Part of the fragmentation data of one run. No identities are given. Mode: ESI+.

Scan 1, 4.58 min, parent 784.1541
#MZ;Intensity
135.0616;13
184.0740;5
460.9469;30
522.9686;22
599.0405;6
611.0372;100
673.0485;10
689.0905;12
749.1159;8
784.1499;45

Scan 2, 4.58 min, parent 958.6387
#MZ;Intensity
509.1853;8
565.2480;12
621.3077;100
958.6383;53

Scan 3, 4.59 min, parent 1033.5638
#MZ;Intensity
413.2654;44
643.2910;79
1033.5670;100

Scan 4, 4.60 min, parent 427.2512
#MZ;Intensity
88.1137;3
164.9849;14
165.0942;2
178.9996;22
180.9838;1
194.9979;3
219.0342;1
247.0634;10
261.0753;4
262.9799;1
263.0576;1
329.1371;3
344.9831;1
410.4043;2
427.2514;100

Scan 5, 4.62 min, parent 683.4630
#MZ;Intensity
510.1869;10
511.1900;13
566.2496;5
567.2527;14
622.3110;17
623.3148;100

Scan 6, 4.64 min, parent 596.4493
#MZ;Intensity
151.0748;28
263.2422;5
397.3785;3
398.3831;14
399.3889;15
417.3704;64
441.3876;4
483.3896;3
515.4669;3
543.4051;3
543.4796;13
561.4850;11
596.4490;100

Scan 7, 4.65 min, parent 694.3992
#MZ;Intensity
74.0983;10
509.1846;2
565.2435;1
579.5333;11
621.3080;14
692.1848;1
694.3969;100

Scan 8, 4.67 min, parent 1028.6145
#MZ;Intensity
509.1840;5
565.2471;8
621.3096;100
638.3357;40
1028.6049;17

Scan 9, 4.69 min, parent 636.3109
#MZ;Intensity
223.0519;8
565.2574;51
621.2784;7
621.3079;100

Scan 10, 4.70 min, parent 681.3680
#MZ;Intensity
223.0517;7
271.2054;8
279.1143;9
335.1771;14
453.1215;15
509.1835;45
565.2462;49
621.3070;100
681.3706;9

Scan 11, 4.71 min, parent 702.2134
#MZ;Intensity
207.0319;7
223.0630;20
266.9985;19
281.0507;28
297.0818;14
315.0915;5
341.0174;42
355.0697;89
371.1002;81
429.0879;65
445.1193;61
519.1356;5
667.1748;22
702.2111;100

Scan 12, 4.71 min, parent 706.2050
#MZ;Intensity
283.0495;7
343.0151;10
356.0680;8
357.0684;22
358.0670;8
359.0633;11
371.1040;8
372.1015;9
373.0999;19
374.0999;9
375.0988;9
431.0858;13
433.0885;11
447.1186;14
448.1216;9
449.1143;13
671.1713;10
706.2089;100

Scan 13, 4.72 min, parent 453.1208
#MZ;Intensity
129.0670;1
141.0700;2
143.0842;1
147.0178;1
159.0821;3
205.0410;4
211.0506;1
223.0516;22
239.0455;2
241.0646;4
279.1237;2
297.1320;2
397.0625;15
453.1225;100

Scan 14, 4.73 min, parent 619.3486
#MZ;Intensity
431.1337;28
478.4437;100

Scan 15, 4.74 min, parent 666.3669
#MZ;Intensity
509.1841;11
565.2468;9
621.3091;99
666.3666;100

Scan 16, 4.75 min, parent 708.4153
#MZ;Intensity
88.1134;51
706.1541;3
708.4110;100

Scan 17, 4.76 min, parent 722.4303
#MZ;Intensity
102.1286;38
509.1848;2
621.3083;27
722.4253;100

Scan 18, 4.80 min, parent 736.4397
#MZ;Intensity
88.1132;17
115.0885;9
116.1082;24
116.1444;100
184.0727;9
379.3178;14
380.3190;9
543.4729;9
595.5269;13
621.3005;10
621.3240;16
623.3253;15
676.2867;9
676.4855;10
701.4963;22
701.5695;11
719.4538;9
719.5012;36

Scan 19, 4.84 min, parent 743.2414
#MZ;Intensity
59.0632;8
184.0700;2
282.0564;1
353.3619;2
413.2686;2
560.4742;2
623.4227;3
681.1601;3
683.1475;2
683.2354;4
683.3375;2
683.4122;2
683.4907;2
699.2634;2
708.2284;2
710.0162;2
725.5273;2
743.2379;100

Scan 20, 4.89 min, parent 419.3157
#MZ;Intensity
57.0733;6
71.0873;18
85.1029;8
121.0288;4
127.1481;14
149.0234;100
167.0348;4
275.1653;23
293.1759;12
419.3190;97

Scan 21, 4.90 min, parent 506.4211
#MZ;Intensity
88.1122;100
116.1451;11
278.2180;4
399.1271;12
446.3665;9
506.4233;71

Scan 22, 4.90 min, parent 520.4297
#MZ;Intensity
88.1138;39
100.1098;3
102.1277;47
130.1564;12
184.0776;3
355.0739;6
413.2648;6
503.2940;20
503.3173;37
503.4666;14
520.4288;100

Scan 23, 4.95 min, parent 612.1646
#MZ;Intensity
207.0349;15
223.0633;20
266.9985;9
281.0497;100
297.0849;31
299.0624;18
355.0700;98
371.0972;35
487.0554;6
505.0883;5
577.1947;6
595.1348;18
612.1616;80

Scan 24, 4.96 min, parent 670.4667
#MZ;Intensity
100.1091;3
105.0731;5
119.0885;6
121.0664;2
221.2314;2
221.2461;2
239.2387;5
367.2798;5
385.2901;16
501.3620;10
519.3697;23
625.3840;2
625.4123;18
635.5311;4
653.4335;29
653.4722;4
670.4639;100

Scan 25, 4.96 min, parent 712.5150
#MZ;Intensity
59.0621;1
88.1129;11
712.5133;100

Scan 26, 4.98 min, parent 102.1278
#MZ;Intensity
58.0681;2
60.0477;44
60.0843;36
102.1295;100

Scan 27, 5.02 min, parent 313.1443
#MZ;Intensity
65.0436;5
91.0555;77
121.0316;5
149.0230;100
205.0854;31
313.1481;59

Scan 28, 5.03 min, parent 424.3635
#MZ;Intensity
89.0604;10
133.0874;21
177.1105;5
239.1485;76
407.3333;11
407.3469;6
407.3574;6
407.3898;4
424.3618;100

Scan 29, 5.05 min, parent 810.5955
#MZ;Intensity
184.0730;21
514.4645;2
627.5320;2
638.4536;2
669.5573;2
697.5294;4
698.5291;2
750.4694;9
752.5214;29
774.5361;2
792.5872;35
810.5927;100

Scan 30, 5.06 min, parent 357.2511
#MZ;Intensity
88.1138;5
104.1136;3
118.9280;7
135.9216;4
162.9455;36
167.1119;3
173.1277;5
237.0135;3
264.2658;4
296.9571;5
299.1647;5
348.2456;34
357.2474;100

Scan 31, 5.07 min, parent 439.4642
#MZ;Intensity
71.0880;3
88.1133;82
100.1160;8
102.1267;4
104.9925;4
149.0191;5
214.9529;6
222.0209;16
239.1503;7
352.3578;24
357.2550;19
379.2866;13
439.4620;100

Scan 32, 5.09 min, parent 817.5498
#MZ;Intensity
163.1106;4
179.1063;2
184.0731;3
219.1732;12
470.2293;4
503.2950;3
526.2863;4
576.2662;7
582.3535;2
632.3338;12
688.3934;34
697.5286;2
713.4873;4
744.4584;14
757.5400;4
759.5808;3
800.5213;7
817.5466;100

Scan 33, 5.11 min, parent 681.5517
#MZ;Intensity
453.1222;2
474.4740;2
492.4766;2
498.4850;15
509.1867;4
565.2471;4
621.3094;19
621.4055;1
622.3500;1
622.4770;26
639.3068;1
639.3290;2
681.5526;100

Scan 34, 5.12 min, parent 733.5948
#MZ;Intensity
184.0734;40
675.5412;100
733.5839;71

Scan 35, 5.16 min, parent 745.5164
#MZ;Intensity
642.4104;14
713.4865;100
745.5132;36

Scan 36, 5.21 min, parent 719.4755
#MZ;Intensity
184.0729;100
219.1746;35
702.4469;34
719.4746;33

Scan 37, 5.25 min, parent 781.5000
#MZ;Intensity
184.0716;20
185.0755;5
540.4764;21
598.4752;4
664.4675;49
722.4792;10
723.5411;100
779.0295;5

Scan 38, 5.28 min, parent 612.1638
#MZ;Intensity
207.0315;16
223.0635;26
267.0013;6
281.0516;100
297.0819;58
299.0604;9
355.0696;87
371.0989;4
373.0775;7
595.1390;23
612.1649;71

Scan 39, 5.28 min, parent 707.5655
#MZ;Intensity
494.4898;1
524.5004;13
648.4913;24
707.5673;100

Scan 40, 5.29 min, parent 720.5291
#MZ;Intensity
100.1132;4
500.4824;5
621.3446;100
720.5303;45

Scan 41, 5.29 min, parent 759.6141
#MZ;Intensity
184.0732;37
701.5590;100

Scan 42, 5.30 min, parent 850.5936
#MZ;Intensity
184.0731;9
667.4748;3
667.5223;7
791.4614;4
791.5157;12
832.5826;46
850.5873;100

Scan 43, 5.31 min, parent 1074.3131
#MZ;Intensity
540.4720;6
541.4767;4
664.4703;21
665.4532;6
723.4853;8
723.5375;75
723.5786;8
724.5460;42
1014.3798;6
1014.4255;9
1074.3137;100

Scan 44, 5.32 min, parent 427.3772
#MZ;Intensity
67.0586;5
88.1139;46
100.1145;7
121.0998;17
139.1124;30
149.1025;8
165.0948;15
185.1156;100
203.1077;9
267.1219;5
297.2520;8
315.2605;27
323.0196;9
392.2327;16

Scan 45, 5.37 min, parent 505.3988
#MZ;Intensity
59.0628;29
115.0865;4
261.9576;1
445.3531;2
505.3969;100

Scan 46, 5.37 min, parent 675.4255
#MZ;Intensity
184.0727;12
675.4213;100

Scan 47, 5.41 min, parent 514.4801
#MZ;Intensity
83.0817;5
88.1121;100
100.1101;28
133.0836;9
135.0818;8
212.2378;16
328.2189;12
329.1990;6
329.2143;6
413.2626;21
415.2127;7
454.3867;7
497.3778;23
514.4819;94

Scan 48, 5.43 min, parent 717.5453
#MZ;Intensity
184.0719;98
528.4670;25
540.4730;16
652.4501;9
652.4700;20
658.3619;4
664.4644;30
704.5211;5
711.5410;100
717.5378;85

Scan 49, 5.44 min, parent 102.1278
#MZ;Intensity
58.0683;2
60.0475;47
60.0841;32
102.1295;100

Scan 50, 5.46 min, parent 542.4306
#MZ;Intensity
114.0663;34
165.0924;3
196.9770;7
225.0063;20
235.0367;2
253.0462;5
477.2890;3
495.2985;4
507.3336;29
524.3615;7
542.4318;100

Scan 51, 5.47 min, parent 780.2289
#MZ;Intensity
184.0733;23
283.0488;9
343.0165;8
355.0701;8
356.0688;9
357.0683;20
358.0690;8
359.0655;7
371.1008;7
372.1007;8
373.0995;19
374.1000;8
431.0861;10
447.1161;10
449.1128;8
507.1063;6
745.1923;19
780.2282;100

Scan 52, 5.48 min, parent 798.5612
#MZ;Intensity
149.0224;3
167.0330;1
184.0730;10
261.1501;1
279.1605;2
391.2841;14
408.3138;1
613.0869;1
615.4808;3
625.0419;1
711.5143;1
713.5465;2
739.4904;2
739.5202;1
780.5332;1
780.5731;1
798.5609;100

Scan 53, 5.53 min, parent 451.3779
#MZ;Intensity
59.0627;32
71.0884;6
102.1262;7
151.0816;8
165.0904;23
177.0918;10
251.1648;7
265.1739;7
293.2054;10
303.2355;8
307.2283;8
321.2493;7
335.2617;9
352.3587;100
373.3051;11
391.3164;24
392.3591;12
409.3300;41

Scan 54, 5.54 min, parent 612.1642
#MZ;Intensity
207.0322;12
223.0638;20
266.9989;7
281.0510;58
297.0853;27
299.0597;5
355.0722;55
371.0979;9
371.1166;5
373.0843;5
400.9899;3
489.0546;4
505.0895;7
595.1389;20
612.1654;100

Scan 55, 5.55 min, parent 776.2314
#MZ;Intensity
207.0325;2
223.0635;6
266.9987;8
281.0510;19
297.0823;6
341.0177;16
355.0704;42
371.1015;42
389.1127;3
415.0385;3
429.0888;22
445.1194;23
503.1085;16
519.1388;5
593.4548;9
717.4465;10
741.1946;17
776.2321;100

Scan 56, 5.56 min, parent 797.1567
#MZ;Intensity
184.0728;3
461.9491;3
534.9722;5
535.9694;13
612.0362;5
623.0278;2
624.0333;14
624.0715;2
686.0639;3
690.0908;3
702.1030;2
718.4456;2
737.4379;3
737.4781;2
767.0015;2
767.0327;3
776.5215;3
797.1583;100

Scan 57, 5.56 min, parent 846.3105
#MZ;Intensity
59.0617;4
88.1134;8
184.0723;4
219.1738;7
415.0436;6
429.0785;4
663.5055;11
673.0601;7
706.3812;3
777.5032;4
786.5358;3
787.4614;6
787.4856;12
811.2348;4
812.5579;4
815.5339;5
828.5012;3
846.3082;100

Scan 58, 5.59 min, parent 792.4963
#MZ;Intensity
184.0724;64
339.2885;5
383.2603;3
409.1711;5
431.2171;8
490.2903;12
633.5356;3
647.4683;4
705.5164;3
705.5580;3
733.4185;24
733.4619;4
734.5524;8
739.5204;4
752.5150;8
774.5132;4
774.5414;8
792.4852;100

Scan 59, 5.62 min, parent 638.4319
#MZ;Intensity
88.1137;24
279.1139;2
453.1184;3
509.1843;9
565.2440;8
621.3090;46
638.4330;100

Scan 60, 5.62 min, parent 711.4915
#MZ;Intensity
59.0628;2
88.1132;1
528.4755;10
652.4665;16
652.5309;1
694.5533;1
711.5010;100

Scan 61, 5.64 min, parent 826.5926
#MZ;Intensity
184.0726;35
643.4686;75
767.4625;60
808.5818;100

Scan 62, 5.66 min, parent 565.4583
#MZ;Intensity
59.0608;12
429.3689;9
429.3835;23
430.3709;5
487.4267;9
489.3938;84
548.3860;4
565.4573;100

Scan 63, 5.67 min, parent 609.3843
#MZ;Intensity
59.0650;10
102.1287;1
609.3763;100

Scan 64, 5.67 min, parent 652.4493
#MZ;Intensity
102.1293;31
337.2758;4
339.2916;4
594.4631;12
594.4878;29
599.4922;5
617.4882;25
617.5112;24
635.3585;100

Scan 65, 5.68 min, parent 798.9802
#MZ;Intensity
135.0564;11
149.0219;21
167.0346;9
184.0719;58
184.0839;13
219.1774;11
279.1573;21
391.2855;100
614.0724;22
625.0695;14
626.0331;18
626.0596;11
626.0844;11
704.5610;15
725.5487;15
779.5645;8
780.5602;75
798.9778;8

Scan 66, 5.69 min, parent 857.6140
#MZ;Intensity
184.0724;16
756.5481;100
758.5632;5

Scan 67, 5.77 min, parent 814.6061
#MZ;Intensity
184.0731;12
756.5509;100
814.6032;24

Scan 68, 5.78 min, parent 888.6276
#MZ;Intensity
184.0725;6
341.3031;6
342.3090;4
627.5316;15
628.5362;100
830.5668;53

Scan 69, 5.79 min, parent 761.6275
#MZ;Intensity
184.0731;24
703.5736;100
761.6198;18

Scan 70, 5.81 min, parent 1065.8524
#MZ;Intensity
184.0730;10
666.4813;13
703.5717;100
725.5544;57
1065.8406;57

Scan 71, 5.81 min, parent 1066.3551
#MZ;Intensity
184.0728;21
542.4841;4
666.4839;13
667.4732;4
703.5728;91
704.5770;48
725.5519;60
726.5570;33
1066.3435;100

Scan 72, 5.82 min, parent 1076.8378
#MZ;Intensity
542.4877;6
666.4805;20
725.5526;100
1076.8335;94

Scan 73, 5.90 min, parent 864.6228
#MZ;Intensity
184.0729;10
806.5667;100
864.6177;29

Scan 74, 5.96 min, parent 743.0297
#MZ;Intensity
184.0727;60
185.0746;12
528.5147;17
534.5251;11
546.5213;27
547.5234;11
561.4930;12
599.5052;18
601.5093;100
682.4376;14
706.5428;14
713.5124;10
713.5362;14
728.5239;18
729.5183;10
730.6044;13
734.6121;13
738.5669;12

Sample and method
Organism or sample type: Rattus norvegicus
Study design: Plasma metabolomics of rats selected for high or low response to training (HRT, LRT) or high or low intrinsic running capacity (HCR, LCR). Aged rats were trained or left untrained, and young, mature and old animals were compared.
Run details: material: plasma; method: RP LC-QTOF
Data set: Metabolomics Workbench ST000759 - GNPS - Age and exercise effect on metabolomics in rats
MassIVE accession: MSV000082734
